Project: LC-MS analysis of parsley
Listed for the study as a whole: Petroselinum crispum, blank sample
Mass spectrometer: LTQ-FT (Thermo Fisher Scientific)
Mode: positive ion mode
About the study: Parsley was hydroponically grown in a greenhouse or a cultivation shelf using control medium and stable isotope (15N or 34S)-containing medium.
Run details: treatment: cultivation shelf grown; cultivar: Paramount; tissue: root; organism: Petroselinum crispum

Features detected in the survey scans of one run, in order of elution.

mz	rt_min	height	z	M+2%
616.257	41.95	1.8e4	-	-
1125.882	41.95	1.1e4	-	-
249.061	41.95	1.1e4	-	-
550.212	42.02	1.0e5	-	-
434.202	42.02	1.8e4	-	-
318.108	42.02	1.4e4	-	-
411.139	42.10	7.1e4	-	-
667.234	42.10	4.8e4	-	-
471.114	42.10	3.6e4	-	-
271.060	42.10	1.8e4	-	-
339.092	42.10	1.6e4	-	-
330.064	42.10	1.5e4	-	-
467.248	42.18	4.8e4	-	-
398.647	42.18	3.1e4	-	-
602.262	42.18	2.0e4	-	-
428.166	42.18	1.9e4	-	-
443.190	42.26	3.9e4	-	-
498.253	42.26	3.6e4	-	-
595.224	42.26	2.7e4	-	-
597.180	42.26	2.2e4	-	-
612.256	42.26	1.6e4	-	-
714.256	42.26	1.5e4	-	-
537.196	42.32	1.2e5	1	-
480.243	42.32	1.1e5	1	-
572.232	42.32	6.2e4	-	-
585.237	42.32	2.8e4	-	-
517.132	42.32	2.4e4	-	-
533.106	42.32	2.3e4	-	-
530.183	42.32	1.8e4	-	-
508.273	42.32	1.6e4	-	-
308.077	42.32	1.2e4	-	-
495.148	42.38	3.9e4	-	-
524.682	42.38	3.4e4	-	-
702.260	42.46	1.5e5	1	15
626.246	42.46	6.3e4	-	-
315.086	42.46	2.7e4	-	-
512.307	42.46	2.4e4	-	-
449.238	42.52	1.4e5	-	-
545.185	42.52	6.1e4	-	-
287.185	42.52	5.7e4	-	-
496.148	42.52	3.6e4	-	-
621.180	42.52	3.1e4	-	-
295.102	42.52	2.7e4	-	-
507.181	42.52	2.7e4	-	-
479.121	42.52	2.5e4	-	-
657.218	42.52	1.9e4	-	-
375.144	42.52	1.2e4	-	-
707.266	42.58	8.2e4	-	-
565.155	42.58	7.6e4	-	-
562.213	42.58	5.1e4	-	-
579.208	42.58	3.6e4	-	-
899.213	42.58	3.0e4	-	-
1030.419	42.58	2.3e4	-	-
357.134	42.58	2.1e4	-	-
518.460	42.58	1.4e4	-	-
606.240	42.65	4.5e4	-	-
563.211	42.65	4.1e4	-	-
438.232	42.65	3.8e4	-	-
551.225	42.65	3.3e4	-	-
554.222	42.65	3.3e4	-	-
389.124	42.65	2.5e4	-	-
369.117	42.73	1.1e5	-	-
404.155	42.73	7.4e4	-	-
610.232	42.73	5.2e4	-	-
433.190	42.73	3.6e4	-	-
415.178	42.73	3.3e4	-	-
445.206	42.73	1.1e4	-	-
429.139	42.80	4.7e4	-	-
1124.112	42.80	3.1e4	-	-
518.838	42.80	1.9e4	-	-
681.269	42.88	1.3e5	-	-
1023.388	42.88	1.1e5	-	-
861.336	42.88	1.1e5	-	-
651.260	42.88	7.2e4	-	-
566.258	42.88	5.6e4	-	-
543.183	42.88	5.1e4	-	-
520.201	42.88	4.9e4	-	-
843.100	42.88	4.4e4	-	-
559.157	42.88	4.3e4	-	-
562.953	42.88	3.6e4	-	-
967.413	42.88	3.5e4	-	-
291.101	42.88	3.4e4	-	-
540.170	42.88	3.1e4	-	-
959.680	42.88	2.9e4	-	-
561.193	42.88	2.8e4	-	-
677.024	42.88	2.6e4	-	-
748.643	42.88	2.4e4	-	-
321.103	42.88	1.9e4	-	-
1158.424	42.94	1.4e5	-	-
516.201	42.94	1.2e5	-	-
1123.390	42.94	9.0e4	-	-
665.243	42.94	8.2e4	-	-
517.717	42.94	3.7e4	-	-
385.149	42.94	3.7e4	-	-
1120.605	42.94	3.5e4	-	-
614.741	42.94	3.3e4	-	-
562.074	42.94	3.0e4	-	-
612.645	42.94	2.6e4	-	-
1122.359	42.94	2.3e4	-	-
1127.637	42.94	2.2e4	-	-
